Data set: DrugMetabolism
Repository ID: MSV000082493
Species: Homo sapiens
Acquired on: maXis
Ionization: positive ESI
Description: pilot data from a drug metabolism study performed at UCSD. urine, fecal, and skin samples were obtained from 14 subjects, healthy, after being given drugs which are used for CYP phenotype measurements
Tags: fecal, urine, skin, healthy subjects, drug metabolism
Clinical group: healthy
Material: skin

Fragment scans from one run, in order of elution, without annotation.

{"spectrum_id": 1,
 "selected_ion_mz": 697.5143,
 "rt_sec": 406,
 "peaks": {"81.0243": 43,"87.0379": 38,"99.0725": 33,"115.0723": 27,"117.0878": 59,"157.1193": 43,"186.1205": 58,"215.1453": 52,"233.1729": 51,"247.8274": 64,"248.1618": 26,"267.1775": 31,"273.1860": 61,"305.8742": 38,"325.2188": 36,"380.2469": 34,"389.2509": 29,"409.2626": 89,"410.2664": 29,"437.2865": 29,"438.2900": 99,"438.7845": 32,"447.2966": 74,"466.3046": 31,"467.3032": 100,"467.8130": 31,"468.3088": 27,"496.3255": 54,"496.8326": 72,"505.3359": 39,"525.3506": 57,"525.8569": 28,"554.3681": 30,"621.4111": 28,"641.4333": 27,"679.4648": 45}}

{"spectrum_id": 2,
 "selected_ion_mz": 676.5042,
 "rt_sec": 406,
 "peaks": {"99.0755": 2,"101.0915": 3,"108.0805": 3,"115.0711": 3,"115.1059": 15,"116.1136": 1,"117.0857": 17,"118.0918": 2,"145.1192": 3,"155.0763": 1,"166.1230": 2,"173.1501": 8,"174.1540": 3,"175.1306": 12,"176.1286": 2,"215.1499": 2,"224.1760": 1,"231.1915": 2,"233.1387": 1,"233.1716": 8,"281.2452": 1,"291.2139": 4,"337.1041": 58,"338.1075": 5,"365.0897": 3,"365.1364": 100,"366.1407": 12,"366.2884": 1,"367.1400": 2,"371.2403": 1,"425.3099": 1,"523.3770": 1,"551.6931": 1,"563.3717": 2,"595.4801": 2,"673.1206": 2}}

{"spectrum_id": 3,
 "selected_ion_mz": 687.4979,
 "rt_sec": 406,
 "peaks": {"79.0571": 4,"87.0378": 16,"99.0745": 20,"101.0900": 16,"108.0804": 66,"115.0709": 20,"115.1073": 5,"117.0866": 100,"118.0888": 8,"137.1020": 40,"157.1196": 17,"159.1352": 8,"166.1244": 28,"173.1121": 5,"173.1502": 6,"175.1298": 66,"176.1352": 12,"186.1219": 8,"195.1452": 18,"204.1518": 6,"214.1507": 5,"215.1470": 5,"224.1694": 5,"233.1732": 42,"234.1776": 5,"235.1584": 5,"273.1886": 5,"291.2184": 21,"349.2583": 7,"367.2725": 5,"407.2982": 5,"425.3118": 5,"447.2953": 6,"483.3466": 5,"563.3800": 4,"679.4600": 5}}

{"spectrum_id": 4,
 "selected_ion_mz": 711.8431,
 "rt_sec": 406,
 "peaks": {"87.0396": 29,"101.0937": 25,"115.0718": 36,"117.0847": 100,"131.0839": 19,"133.0821": 23,"137.1074": 20,"157.1186": 27,"166.1245": 59,"175.1318": 61,"186.1199": 38,"195.1502": 24,"204.1544": 26,"206.1364": 28,"215.1418": 38,"227.2025": 20,"253.8416": 17,"290.1471": 20,"291.2089": 19,"331.7302": 25,"349.2679": 28,"365.1344": 62,"366.1403": 94,"367.1469": 21,"386.1851": 18,"447.2885": 17,"505.3409": 30,"506.3495": 19,"561.3589": 20,"563.3723": 27,"621.4325": 35,"679.4647": 27,"680.4488": 32,"707.8204": 21,"709.5937": 17,"710.1262": 61}}

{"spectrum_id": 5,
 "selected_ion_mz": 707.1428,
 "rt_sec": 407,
 "peaks": {"87.0392": 8,"99.0761": 12,"101.0921": 7,"108.0787": 13,"115.0709": 14,"117.0870": 39,"137.1028": 16,"157.1190": 13,"166.1221": 8,"175.0878": 8,"175.1295": 40,"176.1320": 5,"195.1453": 12,"204.1498": 8,"215.1535": 6,"232.1094": 5,"233.1727": 33,"244.1645": 7,"262.1933": 6,"283.2631": 6,"291.2145": 13,"306.2082": 6,"349.2430": 5,"365.1351": 100,"366.1372": 27,"389.2443": 6,"407.3019": 6,"425.3082": 6,"447.2951": 7,"679.4551": 5,"698.8181": 6,"704.5119": 7,"704.8325": 10,"705.1636": 9,"705.4919": 5,"707.1517": 44}}

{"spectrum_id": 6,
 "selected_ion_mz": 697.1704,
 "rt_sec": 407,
 "peaks": {"81.0238": 48,"87.0388": 36,"99.0751": 52,"117.0829": 61,"157.1169": 47,"186.1204": 63,"215.1418": 64,"233.1742": 28,"247.8280": 66,"248.1588": 30,"267.1772": 48,"273.1851": 48,"286.8570": 32,"325.2227": 32,"325.8850": 31,"351.2242": 62,"371.2452": 29,"380.2436": 49,"389.2513": 51,"409.2605": 53,"409.7706": 44,"438.2848": 79,"438.7900": 31,"447.2953": 43,"467.3079": 100,"467.8124": 34,"496.3358": 37,"505.3419": 39,"524.3362": 29,"525.3545": 73,"525.8524": 40,"554.3672": 48,"563.3710": 30,"583.3866": 29,"617.4516": 42,"679.4583": 44}}

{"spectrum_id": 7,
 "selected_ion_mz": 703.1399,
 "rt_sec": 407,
 "peaks": {"87.0364": 17,"99.0760": 11,"101.0910": 13,"115.0715": 21,"117.0863": 61,"137.0994": 17,"157.1194": 16,"175.1302": 41,"204.1486": 16,"213.1185": 18,"233.1727": 52,"248.1614": 14,"267.1744": 22,"273.1862": 20,"274.1858": 11,"283.2612": 20,"291.2157": 19,"306.2072": 13,"365.1347": 100,"389.2483": 11,"409.2737": 24,"409.7703": 22,"438.2871": 25,"447.2939": 22,"466.2986": 11,"466.7938": 14,"467.8073": 12,"496.3253": 19,"525.3506": 12,"525.8544": 22,"621.4314": 11,"699.0029": 14,"699.4867": 27,"700.0001": 17,"700.4730": 19,"701.5138": 11}}

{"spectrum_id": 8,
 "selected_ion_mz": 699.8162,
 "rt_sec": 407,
 "peaks": {"81.0250": 30,"87.0371": 37,"101.0913": 27,"115.0700": 25,"117.0861": 50,"157.1142": 29,"175.1309": 100,"186.1202": 52,"215.1435": 35,"233.1756": 57,"247.8278": 46,"267.1765": 40,"273.1815": 47,"291.2126": 32,"305.8706": 38,"325.2170": 48,"351.2209": 48,"380.2465": 62,"389.2536": 34,"409.2641": 43,"409.7723": 30,"429.2847": 30,"438.2846": 73,"438.7881": 24,"447.2903": 33,"467.3076": 72,"467.8113": 41,"496.3298": 44,"496.8295": 28,"505.3344": 34,"524.3439": 33,"525.3510": 59,"554.8722": 36,"563.3795": 36,"583.4012": 35,"679.4605": 29}}

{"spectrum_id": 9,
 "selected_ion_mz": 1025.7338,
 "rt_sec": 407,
 "peaks": {"99.0738": 24,"101.0907": 22,"108.0803": 18,"115.0691": 46,"117.0863": 80,"137.1026": 16,"157.1247": 22,"159.1328": 29,"166.1248": 33,"175.1297": 100,"204.1512": 12,"205.1596": 9,"233.1728": 52,"234.1789": 20,"262.1910": 10,"263.2011": 9,"275.2133": 10,"291.2153": 42,"291.7149": 10,"320.2404": 17,"347.2494": 12,"349.2556": 60,"351.2635": 13,"358.7619": 9,"367.2583": 11,"368.2769": 11,"407.2984": 20,"416.8089": 13,"425.3086": 21,"465.3514": 13,"541.3906": 11,"581.4259": 13,"599.4338": 12,"715.4966": 11,"773.5581": 11,"904.5345": 9}}

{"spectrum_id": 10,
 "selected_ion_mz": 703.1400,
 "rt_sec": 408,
 "peaks": {"87.0374": 15,"99.0747": 24,"101.0869": 19,"108.0792": 23,"115.0742": 23,"117.0864": 77,"137.1047": 15,"157.1087": 12,"166.1250": 16,"173.1151": 15,"175.1297": 69,"186.1193": 16,"232.1131": 16,"233.1717": 48,"244.1630": 14,"262.1936": 16,"267.1744": 13,"283.2637": 20,"286.8575": 12,"291.2155": 26,"305.8724": 16,"349.2571": 14,"365.1356": 100,"380.7476": 13,"409.2715": 21,"425.3063": 15,"438.2882": 33,"438.7872": 19,"447.2889": 18,"467.3052": 13,"467.8091": 18,"497.3360": 13,"505.3360": 16,"525.3487": 19,"699.4899": 56,"699.9879": 17}}

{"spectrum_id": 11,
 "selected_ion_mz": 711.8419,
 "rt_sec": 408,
 "peaks": {"81.0240": 40,"99.0766": 26,"108.0799": 22,"117.0859": 66,"155.0763": 18,"157.0960": 18,"157.1218": 38,"166.1219": 51,"175.1288": 75,"186.1224": 45,"193.1492": 27,"195.1426": 60,"203.0897": 31,"224.1962": 22,"227.1996": 34,"233.1037": 20,"233.1576": 30,"233.1777": 25,"249.0624": 28,"273.1854": 32,"284.2628": 24,"365.1356": 100,"366.1428": 73,"389.2636": 19,"429.2808": 27,"447.2964": 27,"505.3342": 60,"563.3781": 55,"621.4204": 27,"708.6317": 51,"710.1285": 75}}

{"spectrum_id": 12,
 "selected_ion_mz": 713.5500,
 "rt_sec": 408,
 "peaks": {"81.0255": 18,"87.0382": 10,"99.0757": 32,"101.0902": 16,"108.0800": 17,"115.0661": 22,"117.0832": 51,"137.1035": 12,"157.1058": 20,"157.1241": 16,"166.1224": 12,"175.1294": 34,"186.1239": 24,"195.1371": 12,"196.1441": 18,"204.1531": 15,"233.1721": 25,"234.1781": 10,"273.1846": 16,"302.1963": 10,"389.2549": 29,"447.2903": 16,"505.3352": 20,"563.3682": 13,"563.4192": 10,"564.3754": 14,"621.4196": 26,"622.4207": 10,"679.4626": 15,"710.1302": 14,"710.4732": 15,"710.7871": 11,"711.1402": 39,"711.4684": 27,"711.5748": 99,"713.5566": 100}}
